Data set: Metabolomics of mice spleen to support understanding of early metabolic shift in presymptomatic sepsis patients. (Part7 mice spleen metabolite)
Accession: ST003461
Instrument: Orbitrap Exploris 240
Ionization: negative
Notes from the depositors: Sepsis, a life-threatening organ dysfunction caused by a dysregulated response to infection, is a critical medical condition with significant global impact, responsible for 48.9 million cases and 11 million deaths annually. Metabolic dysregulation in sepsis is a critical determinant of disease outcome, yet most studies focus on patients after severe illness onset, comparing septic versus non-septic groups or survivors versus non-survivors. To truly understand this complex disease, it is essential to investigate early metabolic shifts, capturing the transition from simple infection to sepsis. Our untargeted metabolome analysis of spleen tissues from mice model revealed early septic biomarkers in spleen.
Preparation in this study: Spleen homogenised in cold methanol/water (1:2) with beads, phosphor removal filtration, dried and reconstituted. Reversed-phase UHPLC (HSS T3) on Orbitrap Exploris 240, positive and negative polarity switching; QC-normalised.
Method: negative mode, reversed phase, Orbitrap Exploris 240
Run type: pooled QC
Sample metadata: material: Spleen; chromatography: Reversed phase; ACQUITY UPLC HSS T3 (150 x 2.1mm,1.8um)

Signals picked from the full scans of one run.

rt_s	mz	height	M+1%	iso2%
322	589.932	1.1e5	-	-
322	460.045	1.0e5	-	-
322	470.937	1.0e5	-	-
322	290.118	1.0e5	-	-
322	131.035	9.9e4	-	-
322	134.048	9.6e4	-	-
322	459.171	9.0e4	-	-
322	302.135	7.6e4	-	-
322	366.167	6.9e4	-	-
322	374.157	6.0e4	-	-
322	511.989	5.9e4	-	-
322	487.166	5.8e4	-	-
322	406.123	4.1e5	-	-
322	437.053	4.1e5	-	-
322	538.238	3.8e5	-	-
322	780.401	2.8e5	40	-
322	532.264	2.8e5	-	-
322	392.055	2.1e5	-	-
322	427.024	2.1e5	-	-
322	578.270	1.7e5	25	-
322	403.097	1.6e5	-	-
322	350.183	1.3e5	-	-
322	534.226	1.0e5	46	-
322	330.167	9.7e4	-	-
322	416.996	9.1e4	-	-
322	391.047	8.1e4	-	-
322	382.026	7.5e4	-	-
322	607.195	6.5e4	-	-
322	418.992	6.4e4	-	-
322	371.266	6.3e4	-	-
322	394.056	5.9e4	-	-
323	102.949	3.6e5	-	-
323	563.747	9.7e4	-	-
323	387.225	8.1e4	-	-
324	312.095	4.9e5	13	-
324	302.066	2.8e5	-	-
324	301.131	2.7e5	-	-
324	411.012	1.4e5	-	-
324	400.983	1.3e5	-	-
324	364.199	1.3e5	-	-
324	390.954	1.2e5	-	-
324	493.219	9.0e4	-	-
324	304.063	8.7e4	-	-
324	571.235	7.3e4	-	-
324	520.238	6.0e4	-	-
324	136.910	2.9e5	-	-
324	221.947	2.7e5	-	-
324	336.859	2.5e5	11	24
324	126.881	2.5e5	-	-
324	180.900	2.3e5	-	-
324	346.162	2.1e5	-	-
324	515.248	1.7e5	-	-
324	177.957	1.4e5	-	-
324	231.871	9.5e4	-	-
324	138.907	8.9e4	-	-
324	522.753	8.0e4	57	-
324	437.090	7.8e4	-	-
324	258.916	7.2e4	-	-
324	92.920	6.0e4	-	-
324	320.886	5.8e4	-	-
325	283.068	4.5e5	-	-
325	125.873	3.1e5	-	-
325	215.869	3.0e5	-	-
325	227.895	2.3e5	-	-
325	170.871	2.0e5	-	-
325	217.866	2.0e5	-	-
325	229.874	1.9e5	-	-
325	127.870	1.9e5	-	-
325	137.899	1.8e5	-	-
325	180.973	1.5e5	-	-
325	172.868	1.4e5	-	-
325	211.918	1.3e5	-	-
325	219.845	1.3e5	-	-
325	819.428	1.1e5	-	-
325	197.902	1.1e5	-	-
325	256.955	1.1e5	-	-
325	326.830	1.0e5	-	-
325	185.845	8.8e4	-	-
325	257.914	8.4e4	-	-
325	221.843	8.3e4	-	-
325	248.887	8.0e4	-	-
325	123.902	7.4e4	-	-
325	681.861	7.3e4	86	-
325	167.928	7.1e4	-	-
325	193.877	6.9e4	-	-
325	153.900	6.8e4	-	-
325	197.890	6.6e4	-	-
325	240.855	5.8e4	-	-
326	128.878	1.7e5	-	-
326	164.836	1.6e5	-	-
326	183.848	1.5e5	-	-
326	470.238	1.3e5	-	-
326	187.861	1.2e5	-	-
326	307.856	1.0e5	-	-
326	136.863	9.1e4	-	-
326	238.858	9.0e4	-	-
326	189.858	8.1e4	-	-
326	182.897	7.9e4	-	-
326	149.887	6.2e4	-	-
326	389.984	3.8e5	19	63
326	400.013	3.3e5	-	-
326	410.042	3.0e5	19	-
326	226.120	2.9e5	-	-
326	581.270	2.3e5	28	-
326	343.235	1.9e5	-	-
326	479.988	1.5e5	-	-
326	459.930	1.5e5	-	-
326	469.959	1.3e5	-	-
326	294.123	1.1e5	-	-
326	221.093	1.1e5	-	-
326	932.461	1.1e5	-	-
326	365.044	9.5e4	-	-
326	434.990	9.2e4	-	-
326	402.010	8.9e4	-	-
326	460.937	8.4e4	-	-
326	372.139	7.9e4	-	-
326	461.927	7.6e4	-	-
326	450.165	6.9e4	-	-
326	379.112	6.8e4	-	-
326	391.235	6.5e4	-	-
326	170.833	6.0e4	-	-
326	355.015	6.0e4	-	-
326	367.044	5.8e4	-	-
327	233.097	1.9e5	-	-
327	696.297	1.8e5	-	-
327	376.956	1.5e5	-	-
327	745.374	1.0e5	-	-
327	459.171	9.9e4	-	-
327	357.961	8.8e4	-	-
327	359.958	6.4e4	-	-
328	443.263	4.7e5	21	-
328	384.988	4.7e5	14	28
328	316.188	4.5e5	13	-
328	479.239	4.1e5	-	-
328	489.268	3.6e5	22	-
328	286.071	3.2e5	-	-
328	341.085	2.8e5	-	-
328	374.959	2.5e5	-	-
328	364.087	1.9e5	-	-
328	506.258	1.5e5	-	-
328	381.155	1.5e5	-	-
328	718.380	1.4e5	-	-
328	288.068	1.2e5	-	-
328	274.141	1.1e5	-	-
328	481.236	1.1e5	-	-
328	557.256	8.1e4	-	-
328	471.050	7.6e4	-	-
328	461.022	7.6e4	-	-
328	436.082	6.0e4	-	-
328	408.094	5.9e4	-	-
328	213.088	4.0e5	-	-
328	245.114	3.5e5	-	-
328	379.024	2.6e5	15	28
328	450.149	2.4e5	-	-
328	378.016	2.2e5	-	-
328	403.963	1.6e5	-	-
328	357.214	1.3e5	-	-
328	367.987	1.2e5	-	-
328	258.146	1.1e5	-	-
328	368.994	7.8e4	-	-
328	405.960	7.6e4	-	-
328	430.180	7.5e4	-	-
328	481.079	7.3e4	-	-
328	347.086	7.3e4	-	-
328	297.058	6.6e4	-	-
328	235.109	5.8e4	-	-
329	162.839	4.4e5	-	-
329	359.183	2.1e5	-	-
330	134.865	2.1e5	-	-
330	340.128	1.3e5	-	-
330	681.297	1.1e5	-	-
330	207.837	8.3e4	-	-
330	317.091	7.5e4	-	-
330	205.840	7.3e4	-	-
330	399.273	5.7e4	-	-
330	346.162	5.7e4	-	-
330	317.045	4.6e5	-	-
330	744.390	1.3e5	-	-
330	416.252	1.2e5	-	-
330	706.906	9.6e4	-	-
330	776.359	8.2e4	-	-
331	528.268	3.1e5	-	-
331	308.024	2.6e5	-	-
331	352.101	2.2e5	-	-
331	272.125	1.7e5	-	-
331	638.865	1.2e5	-	-
331	638.364	9.2e4	-	-
331	299.992	7.6e4	-	-
331	360.177	6.1e4	-	-
331	467.124	5.8e4	-	-
332	89.024	4.1e5	-	-
332	640.254	3.7e5	30	-
332	490.174	3.0e5	24	-
332	459.210	2.9e5	-	-
332	371.110	2.5e5	-	-
332	162.982	1.9e5	-	-
332	242.080	1.7e5	-	-
332	297.995	1.5e5	-	-
332	503.101	1.4e5	-	-
332	455.214	1.2e5	-	-
332	310.020	1.0e5	-	-
332	154.089	1.0e5	-	-
332	443.162	9.7e4	-	-
332	463.983	9.0e4	-	-
332	110.976	8.6e4	-	-
332	199.007	8.5e4	-	-
332	394.162	8.4e4	-	-
332	130.944	7.5e4	-	-
332	511.134	6.8e4	-	-
332	151.051	6.7e4	-	-
332	357.052	4.3e5	10	23
332	365.948	4.2e5	17	62
332	536.085	3.1e5	-	-
332	125.036	3.0e5	-	-
332	329.057	2.6e5	-	-
332	572.062	2.3e5	-	-
332	267.080	2.2e5	-	-
332	405.073	1.5e5	-	-
332	399.083	1.4e5	-	-
332	300.066	1.3e5	-	-
332	171.116	9.9e4	-	-
332	384.010	9.9e4	-	-
332	331.115	9.9e4	-	-
332	180.034	9.8e4	-	-
332	486.939	8.6e4	-	-
332	321.067	7.6e4	-	-
332	341.008	7.4e4	-	-
332	512.123	7.1e4	-	-
332	574.059	7.1e4	-	-
332	203.087	6.3e4	-	-
332	443.179	5.6e4	-	-
333	332.183	1.0e5	-	-
333	373.981	6.6e4	-	-
334	482.124	3.2e5	20	-
334	495.050	1.7e5	-	-
334	845.994	8.8e4	-	-
334	301.152	7.3e4	-	-
334	723.309	6.7e4	-	-
334	371.266	3.5e5	14	-
334	375.225	3.0e5	-	-
334	601.197	2.9e5	-	-
334	329.220	2.4e5	-	-
334	274.141	2.2e5	-	-
334	318.167	2.0e5	-	-
334	316.152	1.5e5	-	-
334	143.952	8.2e4	-	-
334	345.178	7.6e4	-	-
334	381.155	7.3e4	-	-
334	433.071	6.2e4	-	-
334	374.049	6.1e4	-	-
334	187.109	5.9e4	-	-
334	297.978	5.9e4	-	-
334	328.152	5.7e4	-	-
335	351.005	4.4e5	-	-
335	384.078	4.2e5	23	-
335	289.945	4.1e5	10	58
335	147.045	4.1e5	-	-
335	302.172	2.9e5	-	-
335	467.933	2.7e5	27	-
335	810.340	2.6e5	-	-
335	418.039	2.5e5	-	-
335	497.064	2.4e5	-	-
335	426.073	2.3e5	-	-
335	332.146	1.9e5	-	-
335	583.118	1.8e5	-	-
335	213.124	1.8e5	-	-
335	188.942	1.7e5	-	-
335	421.044	1.6e5	-	-
335	661.135	1.4e5	-	-
335	318.010	1.3e5	-	-
335	427.079	1.1e5	-	-
335	232.059	1.1e5	-	-
335	294.030	1.0e5	-	-
335	472.077	1.0e5	-	-
335	229.937	9.9e4	-	-
335	157.931	9.4e4	-	-
335	575.006	8.8e4	-	-
335	280.041	8.7e4	-	-
335	253.968	8.3e4	-	-
335	470.079	8.3e4	-	-
335	308.007	8.3e4	-	-
335	399.114	8.2e4	-	-
335	185.947	8.2e4	-	-
335	315.167	7.5e4	-	-
335	175.942	7.0e4	-	-
335	245.097	6.8e4	-	-
335	420.035	6.4e4	-	-
335	191.020	6.1e4	-	-
335	665.374	6.1e4	-	-
335	749.940	5.7e4	-	-
336	676.188	4.4e5	-	-
336	501.080	4.0e5	-	-
336	361.105	3.6e5	-	-
336	265.004	3.5e5	-	-
336	244.130	2.9e5	-	-
336	302.136	2.3e5	-	-
336	542.061	2.1e5	25	-
336	796.263	1.8e5	-	-
336	388.199	1.8e5	-	-
336	359.194	1.5e5	-	-
336	466.110	1.3e5	-	-
336	371.241	1.1e5	-	-
336	496.055	1.1e5	-	-
336	388.040	1.0e5	-	-
336	312.951	8.1e4	-	-
336	254.976	7.9e4	-	-
336	322.980	6.7e4	-	-
336	504.083	6.6e4	-	-
336	553.293	3.1e5	64	-
336	371.977	1.6e5	-	-
336	347.037	1.5e5	-	-
336	337.008	1.5e5	-	-
336	584.121	1.2e5	-	-
336	377.989	1.0e5	-	-
336	600.372	1.0e5	-	-
336	354.999	1.0e5	-	-
336	845.438	9.8e4	-	-
336	373.974	8.6e4	-	-
336	372.984	8.5e4	-	-
336	390.039	8.4e4	-	-
336	455.932	8.3e4	-	-
336	367.960	6.4e4	-	-
336	363.081	5.8e4	-	-
337	382.006	4.8e5	14	38
337	544.293	3.0e5	32	-
337	322.154	1.6e5	-	-
337	298.965	1.6e5	-	-
337	415.232	7.8e4	-	-
337	471.294	7.7e4	-	-
337	349.173	7.7e4	-	-
337	324.151	6.2e4	-	-
338	400.170	4.6e5	-	-
338	258.146	4.4e5	9	-
338	336.859	2.6e5	-	-
338	137.899	1.8e5	-	-
338	452.192	9.1e4	-	-
338	530.209	8.8e4	-	-
338	809.380	8.1e4	-	-
338	123.902	5.6e4	-	-
338	336.018	2.4e5	-	-
338	316.152	2.1e5	15	-
338	125.873	2.0e5	-	-
338	155.874	1.8e5	-	-
338	346.209	1.7e5	-	-
338	766.350	1.5e5	37	-
338	217.866	1.4e5	-	-
338	127.870	1.3e5	-	-
338	157.872	1.1e5	-	-
338	639.177	1.0e5	-	-
338	465.120	9.3e4	-	-
338	307.856	9.2e4	-	-
338	300.204	8.6e4	-	-
338	338.015	7.7e4	-	-
338	326.995	6.7e4	-	-
338	443.213	6.7e4	-	-
338	308.864	5.6e4	-	-
339	162.839	3.6e5	-	-
339	160.842	3.5e5	-	-
339	346.047	3.4e5	14	-
339	318.167	2.5e5	-	-
339	288.157	1.7e5	11	-
339	520.300	1.6e5	-	-
339	432.003	1.6e5	-	-
339	332.183	1.4e5	-	-
339	325.989	1.3e5	-	-
339	402.149	9.4e4	-	-
339	291.021	9.3e4	-	-
339	327.987	8.7e4	-	-
339	301.050	8.4e4	-	-
339	691.332	7.9e4	-	-
339	324.133	7.1e4	-	-
339	881.376	5.9e4	-	-
339	381.163	3.1e5	-	-
339	274.141	2.3e5	-	-
339	442.032	1.6e5	-	-
339	314.136	7.2e4	-	-
339	189.858	6.8e4	-	-
340	609.337	2.2e5	-	-
340	424.058	1.9e5	-	-
340	414.028	1.1e5	-	-
340	379.060	9.9e4	-	-
340	457.192	7.2e4	-	-
341	497.262	3.4e5	-	-
341	317.126	3.2e5	18	-
341	344.183	3.2e5	-	-
341	393.128	1.9e5	-	-
341	272.162	1.5e5	-	-
341	396.127	1.4e5	-	-
341	399.272	1.2e5	-	-
341	292.131	1.0e5	-	-
341	379.175	7.2e4	-	-
341	751.909	6.1e4	-	-
342	306.008	5.0e5	-	-
342	488.158	3.8e5	-	-
342	524.134	2.7e5	-	-
342	341.984	2.6e5	38	54
342	399.225	2.3e5	-	-
342	317.045	1.8e5	-	-
342	285.107	1.5e5	-	-
342	307.016	1.5e5	-	-
